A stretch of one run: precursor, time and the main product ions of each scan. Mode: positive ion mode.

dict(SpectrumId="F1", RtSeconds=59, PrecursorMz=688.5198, MZ=np.array([147.0692, 184.0829, 315.1785, 343.1246, 431.1028, 432.1042, 508.1262, 544.6725, 547.4903, 645.5370]), i=np.array([31, 156, 62, 62, 62, 62, 62, 62, 1000, 62]))

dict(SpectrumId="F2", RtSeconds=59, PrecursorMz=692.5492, MZ=np.array([92.9224, 131.8929, 173.1953, 173.9637, 184.0829, 185.0605, 186.1978, 188.0684, 419.9504, 547.4968]), i=np.array([41, 21, 21, 21, 1000, 21, 21, 21, 41, 62]))

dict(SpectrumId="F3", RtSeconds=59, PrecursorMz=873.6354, MZ=np.array([166.9495, 184.0753, 190.8482, 198.0874, 312.9693, 692.5316, 730.0053, 730.5712, 818.5875, 855.6195]), i=np.array([250, 1000, 250, 250, 500, 750, 500, 750, 500, 500]))

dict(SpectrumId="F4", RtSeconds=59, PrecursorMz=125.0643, MZ=np.array([51.0253, 53.0405, 69.0469, 78.0396, 80.0512, 81.0565, 82.0553, 93.0173, 96.0700, 125.0660]), i=np.array([273, 273, 273, 409, 1000, 545, 782, 273, 409, 682]))

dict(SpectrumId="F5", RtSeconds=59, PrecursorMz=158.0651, MZ=np.array([41.0495, 46.0301, 57.0701, 58.0661, 77.0397, 102.0930, 103.0580, 104.0534, 130.0690, 143.0779]), i=np.array([46, 91, 137, 46, 183, 91, 183, 91, 1000, 137]))

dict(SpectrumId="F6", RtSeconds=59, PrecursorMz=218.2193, MZ=np.array([43.0553, 57.0701, 70.0654, 71.0879, 88.0778, 106.0874, 144.0833, 145.0803, 200.2096, 218.2178]), i=np.array([185, 246, 425, 185, 554, 666, 246, 1000, 308, 900]))

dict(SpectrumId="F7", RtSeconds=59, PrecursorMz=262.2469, MZ=np.array([43.0534, 53.0692, 56.0376, 68.0544, 70.0725, 71.0843, 88.0778, 102.0930, 200.2136, 244.2431]), i=np.array([200, 200, 200, 200, 200, 200, 600, 400, 1000, 400]))

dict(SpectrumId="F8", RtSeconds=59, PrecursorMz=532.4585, MZ=np.array([58.0232, 73.0300, 85.1028, 98.1070, 104.9988, 115.0257, 143.0191, 156.0741, 161.0359, 329.2188]), i=np.array([203, 203, 203, 203, 203, 203, 1000, 203, 203, 304]))

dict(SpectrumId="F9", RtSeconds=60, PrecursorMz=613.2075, MZ=np.array([221.0879, 222.0942, 281.0634, 346.7895, 355.0878, 356.0895, 357.0847, 358.0919, 417.0440, 418.0376]), i=np.array([353, 353, 706, 353, 529, 706, 1000, 882, 353, 353]))

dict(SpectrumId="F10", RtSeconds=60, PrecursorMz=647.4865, MZ=np.array([117.0923, 119.9918, 122.8956, 147.8270, 155.0662, 162.9947, 184.0811, 186.2306, 356.0842, 647.4849]), i=np.array([134, 67, 67, 67, 67, 67, 134, 67, 201, 1000]))

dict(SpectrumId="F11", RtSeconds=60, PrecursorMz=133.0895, MZ=np.array([40.0624, 44.0206, 45.0560, 62.9305, 66.0326, 66.9172, 67.8956, 70.0290, 71.0997, 106.0686]), i=np.array([857, 857, 857, 857, 857, 1000, 857, 857, 857, 1000]))

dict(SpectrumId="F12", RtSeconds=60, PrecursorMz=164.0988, MZ=np.array([41.0378, 71.0630, 78.0346, 80.0525, 118.0615, 121.0517, 122.0620, 123.0577, 149.0752, 164.1000]), i=np.array([110, 110, 110, 885, 220, 440, 220, 1000, 220, 440]))

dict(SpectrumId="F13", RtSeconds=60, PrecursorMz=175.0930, MZ=np.array([44.0504, 77.0446, 103.0580, 104.0505, 118.0645, 130.0690, 132.0479, 146.0671, 157.0800, 158.0679]), i=np.array([131, 78, 105, 105, 78, 576, 1000, 131, 105, 78]))

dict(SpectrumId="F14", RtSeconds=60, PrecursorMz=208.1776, MZ=np.array([43.0553, 59.0512, 91.0583, 117.0755, 120.0842, 178.1294, 190.1635, 192.1532, 193.1500, 208.1799]), i=np.array([72, 72, 643, 108, 349, 108, 108, 108, 370, 1000]))

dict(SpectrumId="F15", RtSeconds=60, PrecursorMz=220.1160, MZ=np.array([45.0004, 67.0069, 83.0564, 86.0610, 91.0557, 111.9729, 130.0658, 157.0835, 185.0797, 208.1799]), i=np.array([250, 250, 250, 250, 250, 250, 500, 750, 1000, 500]))

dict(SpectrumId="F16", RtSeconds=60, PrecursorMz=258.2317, MZ=np.array([57.0733, 61.0308, 67.0517, 74.0097, 79.0572, 84.0804, 86.0962, 91.0583, 220.2090, 223.9874]), i=np.array([500, 500, 500, 500, 500, 1000, 500, 500, 1000, 1000]))

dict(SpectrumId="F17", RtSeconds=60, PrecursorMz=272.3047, MZ=np.array([43.0562, 58.0650, 70.0666, 71.0855, 75.0300, 86.1014, 100.1147, 104.1107, 212.2428, 272.3021]), i=np.array([282, 282, 282, 282, 705, 282, 282, 423, 282, 1000]))

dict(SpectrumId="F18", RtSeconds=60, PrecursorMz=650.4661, MZ=np.array([58.0158, 125.8342, 181.8854, 184.0849, 272.0401, 272.3044, 289.0930, 307.0359, 315.0914, 650.4708]), i=np.array([500, 500, 500, 1000, 500, 1000, 500, 500, 500, 1000]))

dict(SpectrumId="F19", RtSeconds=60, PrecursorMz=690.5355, MZ=np.array([41.9749, 184.0754, 225.7407, 272.9495, 331.9991, 397.3780, 528.5067, 529.8095, 547.1191, 549.5148]), i=np.array([166, 1000, 166, 166, 166, 166, 166, 166, 166, 960]))

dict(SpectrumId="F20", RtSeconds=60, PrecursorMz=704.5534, MZ=np.array([184.0792, 704.5442]), i=np.array([1000, 533]))

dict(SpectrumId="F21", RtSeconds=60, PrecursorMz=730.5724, MZ=np.array([184.0792, 730.5678]), i=np.array([1000, 889]))

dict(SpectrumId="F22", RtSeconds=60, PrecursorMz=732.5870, MZ=np.array([184.0792, 730.5717, 732.5862]), i=np.array([880, 98, 1000]))

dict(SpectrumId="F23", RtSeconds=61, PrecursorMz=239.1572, MZ=np.array([45.0306, 47.9830, 89.0658, 90.0980, 95.0287, 105.0737, 109.0066, 111.0305, 137.0820, 193.1285]), i=np.array([1000, 1000, 1000, 1000, 1000, 1000, 1000, 1000, 1000, 1000]))

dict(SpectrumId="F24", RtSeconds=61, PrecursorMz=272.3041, MZ=np.array([41.0315, 43.0590, 57.0723, 58.0661, 69.0761, 70.0701, 75.0287, 81.0704, 86.1027, 212.2449]), i=np.array([333, 333, 667, 333, 667, 333, 667, 1000, 1000, 667]))

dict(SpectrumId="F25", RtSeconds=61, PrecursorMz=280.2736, MZ=np.array([57.0701, 58.0746, 65.0416, 81.0729, 87.0494, 101.0604, 149.0255, 150.0308, 201.0516, 202.0552]), i=np.array([304, 174, 70, 70, 70, 104, 1000, 864, 174, 263]))

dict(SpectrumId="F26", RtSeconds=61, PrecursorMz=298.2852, MZ=np.array([55.0572, 56.0492, 58.0307, 67.0540, 95.0863, 136.0670, 149.0255, 250.2581, 262.2688, 280.2770]), i=np.array([155, 309, 155, 309, 309, 309, 232, 387, 387, 1000]))

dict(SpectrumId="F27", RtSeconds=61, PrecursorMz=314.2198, MZ=np.array([58.0650, 59.0468, 68.0602, 70.0678, 136.0653, 141.1045, 157.0835, 158.0873, 194.1219, 298.3463]), i=np.array([148, 148, 148, 1000, 739, 444, 296, 296, 296, 296]))

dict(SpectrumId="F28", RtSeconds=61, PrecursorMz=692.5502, MZ=np.array([71.9316, 86.1001, 98.9873, 148.0492, 162.1471, 184.0830, 216.1797, 551.5164, 674.6744, 692.5504]), i=np.array([23, 23, 23, 23, 47, 1000, 23, 47, 47, 523]))

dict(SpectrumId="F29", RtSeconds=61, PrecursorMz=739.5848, MZ=np.array([184.0811, 311.2762, 312.2688, 313.2878, 330.2983, 363.3073, 434.2690, 597.5148, 598.5183, 692.5615]), i=np.array([36, 48, 36, 24, 24, 24, 24, 75, 1000, 36]))

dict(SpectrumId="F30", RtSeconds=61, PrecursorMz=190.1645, MZ=np.array([41.0405, 59.0684, 69.8961, 91.0557, 92.0845, 95.8566, 109.1035, 120.0857, 134.0597, 190.1674]), i=np.array([280, 147, 147, 1000, 147, 147, 280, 280, 280, 280]))

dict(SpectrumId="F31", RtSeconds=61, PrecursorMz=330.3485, MZ=np.array([67.0563, 85.0626, 88.0791, 93.0729, 98.9873, 100.9870, 106.0903, 198.0855, 312.3383, 330.3520]), i=np.array([139, 69, 106, 69, 439, 69, 139, 106, 205, 1000]))

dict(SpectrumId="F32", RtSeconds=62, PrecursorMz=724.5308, MZ=np.array([165.8564, 172.1833, 182.0920, 184.0773, 330.3443, 361.2903, 364.2937, 583.4824, 681.9436, 724.5330]), i=np.array([68, 68, 68, 448, 129, 196, 129, 411, 129, 1000]))

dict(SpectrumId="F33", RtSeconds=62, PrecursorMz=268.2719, MZ=np.array([43.0194, 45.0334, 57.0352, 59.0512, 73.0288, 98.9915, 136.0654, 180.1780, 223.9896, 250.9948]), i=np.array([102, 102, 102, 350, 155, 155, 1000, 155, 155, 155]))

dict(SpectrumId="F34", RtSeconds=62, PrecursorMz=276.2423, MZ=np.array([57.0713, 84.0817, 86.1014, 91.0571, 100.1133, 105.0723, 117.0726, 119.0884, 129.0709, 258.2311]), i=np.array([312, 944, 312, 718, 231, 869, 1000, 197, 195, 932]))

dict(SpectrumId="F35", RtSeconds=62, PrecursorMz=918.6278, MZ=np.array([163.1043, 165.0539, 184.0793, 188.8539, 253.1435, 258.2334, 276.3033, 311.8023, 383.8410, 918.6330]), i=np.array([200, 200, 305, 200, 200, 200, 200, 200, 200, 1000]))

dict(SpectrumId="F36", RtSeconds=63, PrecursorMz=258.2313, MZ=np.array([70.0666, 81.0705, 84.0830, 91.0597, 105.0709, 117.0711, 143.0881, 144.0901, 159.1246, 258.2311]), i=np.array([536, 235, 693, 771, 676, 1000, 296, 419, 296, 799]))

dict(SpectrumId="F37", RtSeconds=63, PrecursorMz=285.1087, MZ=np.array([55.0541, 61.0309, 69.0341, 83.0514, 87.0469, 111.0499, 121.0704, 186.1060, 214.1020, 242.1021]), i=np.array([348, 348, 1000, 457, 348, 348, 457, 348, 902, 630]))

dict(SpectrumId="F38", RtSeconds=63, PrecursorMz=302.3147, MZ=np.array([41.0388, 57.0734, 69.0364, 88.0792, 106.0890, 121.0657, 129.0565, 171.0972, 284.3078, 302.3140]), i=np.array([65, 65, 100, 131, 131, 100, 100, 100, 209, 1000]))

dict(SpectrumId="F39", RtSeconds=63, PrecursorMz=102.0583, MZ=np.array([41.0396, 42.0341, 43.0184, 44.0505, 46.0310, 56.0513, 57.0351, 58.0682, 60.0467, 85.0315]), i=np.array([319, 174, 1000, 48, 95, 119, 71, 48, 827, 71]))

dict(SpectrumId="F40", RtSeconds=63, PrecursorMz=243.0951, MZ=np.array([44.0523, 46.9451, 57.0383, 71.0879, 92.0575, 172.0912, 198.0698, 200.0983, 226.0872, 243.0958]), i=np.array([167, 167, 167, 333, 500, 1000, 952, 333, 667, 833]))

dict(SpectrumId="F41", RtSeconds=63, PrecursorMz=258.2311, MZ=np.array([70.0654, 84.0817, 86.1014, 91.0584, 105.0723, 115.0573, 117.0725, 144.0867, 157.0800, 258.2288]), i=np.array([655, 782, 275, 458, 555, 275, 1000, 555, 275, 458]))

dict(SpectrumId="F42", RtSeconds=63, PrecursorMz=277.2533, MZ=np.array([57.0702, 84.0842, 85.0847, 91.0544, 92.0602, 105.0723, 106.0788, 117.0710, 118.0783, 259.2347]), i=np.array([169, 311, 282, 403, 226, 226, 282, 427, 226, 1000]))

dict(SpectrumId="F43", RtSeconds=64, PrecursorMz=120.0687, MZ=np.array([42.0351, 43.0175, 56.0502, 60.0457, 70.0302]), i=np.array([521, 82, 24, 1000, 24]))

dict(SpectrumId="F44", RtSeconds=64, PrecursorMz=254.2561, MZ=np.array([55.0593, 56.0019, 59.0501, 60.0467, 69.0714, 95.0890, 96.0452, 117.0452, 136.0621, 198.0856]), i=np.array([333, 333, 1000, 667, 333, 667, 667, 667, 667, 667]))

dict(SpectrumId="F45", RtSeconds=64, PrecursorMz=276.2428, MZ=np.array([57.0712, 71.0677, 84.0842, 88.0778, 91.0557, 100.1161, 105.0752, 117.0756, 119.0899, 258.2310]), i=np.array([431, 326, 975, 314, 796, 330, 528, 696, 379, 1000]))

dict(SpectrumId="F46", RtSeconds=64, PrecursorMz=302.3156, MZ=np.array([45.0372, 88.0831, 106.0904, 107.0537, 129.0581, 171.0953, 258.2265, 276.2892, 285.1400, 302.3139]), i=np.array([88, 132, 177, 132, 132, 221, 177, 177, 132, 1000]))

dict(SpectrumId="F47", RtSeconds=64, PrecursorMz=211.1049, MZ=np.array([43.0175, 43.9861, 52.0108, 53.0600, 59.0480, 95.0863, 153.8297, 184.0984, 194.0751, 211.1061]), i=np.array([24, 24, 24, 24, 24, 49, 49, 73, 73, 1000]))

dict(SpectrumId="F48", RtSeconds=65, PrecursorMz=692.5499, MZ=np.array([86.1001, 88.0765, 184.0812, 270.2953, 288.3003, 514.4346, 551.5100, 674.8208, 692.5545]), i=np.array([23, 23, 1000, 23, 205, 23, 34, 23, 387]))

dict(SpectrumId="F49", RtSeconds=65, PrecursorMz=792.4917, MZ=np.array([86.0988, 130.0947, 155.0767, 184.0793, 356.3098, 649.5359, 650.5571, 651.5576, 692.5508, 760.6293]), i=np.array([22, 22, 22, 1000, 22, 43, 81, 662, 43, 33]))

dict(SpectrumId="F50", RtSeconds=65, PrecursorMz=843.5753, MZ=np.array([104.9326, 184.0812, 255.2025, 415.3383, 416.3385, 563.7524, 651.5648, 701.5671, 702.5837, 792.6096]), i=np.array([108, 615, 108, 108, 108, 108, 365, 215, 1000, 388]))

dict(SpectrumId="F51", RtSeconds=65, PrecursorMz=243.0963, MZ=np.array([67.0449, 74.9375, 82.9374, 92.0589, 95.0890, 95.9447, 123.0827, 172.0931, 198.0738, 200.0884]), i=np.array([102, 205, 102, 205, 205, 102, 102, 627, 1000, 205]))

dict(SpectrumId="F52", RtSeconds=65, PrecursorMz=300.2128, MZ=np.array([45.0344, 55.0562, 70.0678, 81.0730, 89.0619, 95.0918, 133.0949, 252.2766, 264.2801, 282.2947]), i=np.array([727, 96, 144, 144, 1000, 192, 192, 144, 240, 240]))

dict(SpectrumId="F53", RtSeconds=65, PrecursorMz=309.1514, MZ=np.array([59.0566, 81.0464, 117.0391, 122.0745, 123.0827, 124.0904, 133.0965, 144.0530, 175.1020, 193.1130]), i=np.array([231, 231, 461, 461, 461, 346, 231, 231, 231, 1000]))

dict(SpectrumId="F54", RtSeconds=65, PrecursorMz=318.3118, MZ=np.array([57.0702, 61.0298, 70.0713, 88.0765, 102.0916, 148.0886, 256.2700, 282.2782, 300.3062, 318.3128]), i=np.array([44, 44, 65, 224, 109, 65, 1000, 127, 87, 743]))

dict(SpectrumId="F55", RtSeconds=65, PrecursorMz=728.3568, MZ=np.array([184.0793, 587.5397, 704.5520]), i=np.array([1000, 21, 508]))

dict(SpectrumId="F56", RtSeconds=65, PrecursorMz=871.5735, MZ=np.array([131.1500, 184.0774, 256.9882, 267.0197, 422.9080, 587.5328, 728.5639, 795.4728, 853.6196, 854.5972]), i=np.array([130, 543, 130, 130, 130, 130, 1000, 130, 130, 196]))

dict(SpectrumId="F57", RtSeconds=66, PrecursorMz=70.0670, MZ=np.array([41.0298, 41.3563, 41.6333, 42.0369, 43.0563, 44.0542, 51.6941, 53.0170, 53.3060, 70.0678]), i=np.array([200, 200, 200, 200, 200, 200, 200, 200, 200, 1000]))

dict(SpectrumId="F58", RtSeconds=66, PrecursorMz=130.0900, MZ=np.array([70.0667, 103.0581]), i=np.array([1000, 22]))

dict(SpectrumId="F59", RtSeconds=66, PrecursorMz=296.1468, MZ=np.array([45.0363, 59.0523, 69.0376, 70.0667, 73.0649, 87.0456, 103.0595, 130.0691, 149.0274, 150.0792]), i=np.array([60, 60, 60, 1000, 60, 90, 60, 90, 120, 506]))

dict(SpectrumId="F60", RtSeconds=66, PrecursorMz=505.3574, MZ=np.array([70.0678, 102.0221, 120.9730, 130.0852, 136.0212, 142.1583, 228.8067, 300.2820, 376.2739, 460.1679]), i=np.array([125, 42, 42, 1000, 42, 42, 84, 84, 125, 84]))

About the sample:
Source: Homo sapiens
Acquired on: ABI Sciex 6600 TripleTOF
Study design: Untargeted metabolomics of MCF-7 breast cancer cells comparing control cells with YEATS4 knockdown cells. The study tests how this histone crotonylation reader affects fatty acid metabolism. Pooled QC samples were also run.
Material: breast cancer cells
Genotype: wild type
Strain: MCF-7
Sample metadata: chromatography: Reversed phase; ACQUITY UPLC BEH Amide (100 x 2.1mm,1.7um)
Project: Untargeted metabolomic profile in control and YEATS4 knockdown MCF-7 cells
